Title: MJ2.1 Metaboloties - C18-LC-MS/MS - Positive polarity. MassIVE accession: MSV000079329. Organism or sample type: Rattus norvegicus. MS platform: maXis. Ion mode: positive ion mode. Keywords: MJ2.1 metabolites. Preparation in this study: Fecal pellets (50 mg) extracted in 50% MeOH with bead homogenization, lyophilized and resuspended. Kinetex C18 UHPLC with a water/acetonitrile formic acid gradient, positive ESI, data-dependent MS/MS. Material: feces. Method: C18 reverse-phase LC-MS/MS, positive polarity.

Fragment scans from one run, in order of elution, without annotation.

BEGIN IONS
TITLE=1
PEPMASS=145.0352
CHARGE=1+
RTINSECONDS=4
56.9653 5
84.9599 100
85.9631 3
97.0078 7
102.9703 34
103.9557 1
116.0017 2
120.9809 21
121.9662 7
122.0193 81
134.0123 2
135.0076 1
138.9910 3
140.0296 1
END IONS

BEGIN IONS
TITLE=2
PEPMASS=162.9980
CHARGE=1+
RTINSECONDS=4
80.9453 11
84.9599 41
98.9557 4
102.9704 14
105.0337 3
116.0020 3
116.9661 49
120.9809 8
134.0126 4
138.9860 4
139.9822 100
140.0298 20
140.9818 5
143.9967 3
END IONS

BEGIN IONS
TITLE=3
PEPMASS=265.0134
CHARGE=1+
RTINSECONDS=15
98.9753 18
116.9859 15
122.0713 50
134.9966 9
144.0479 12
144.9809 11
158.9966 22
162.9916 20
177.0071 19
190.9888 11
200.9727 9
218.9839 100
219.9849 10
241.9996 7
END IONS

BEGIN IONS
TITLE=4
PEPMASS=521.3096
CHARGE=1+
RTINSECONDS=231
86.0964 7
95.0857 9
109.1011 10
121.1010 9
135.0798 6
135.1169 6
145.1015 7
147.1156 6
159.1166 6
459.3148 6
467.9358 6
503.3008 9
516.9365 6
521.3082 100
END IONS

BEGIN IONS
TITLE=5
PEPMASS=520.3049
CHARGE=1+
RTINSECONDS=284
81.0701 4
95.0853 4
107.0851 3
109.1013 3
117.0702 2
121.1015 4
137.8355 3
140.0692 3
152.9915 3
226.0107 3
309.1651 3
516.5347 3
520.3068 100
END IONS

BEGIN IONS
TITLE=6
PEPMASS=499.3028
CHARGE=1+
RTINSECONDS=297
81.0701 6
95.0856 8
107.0857 7
109.1010 12
121.1012 5
133.1014 6
135.1171 5
147.1162 5
149.0967 4
362.3448 4
427.2818 5
453.2578 6
481.2888 5
499.2982 100
END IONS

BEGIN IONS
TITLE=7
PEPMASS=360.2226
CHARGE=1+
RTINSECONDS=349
65.9694 12
74.0817 13
109.1014 20
147.1164 16
149.1328 24
163.0752 18
164.0946 17
360.2226 100
END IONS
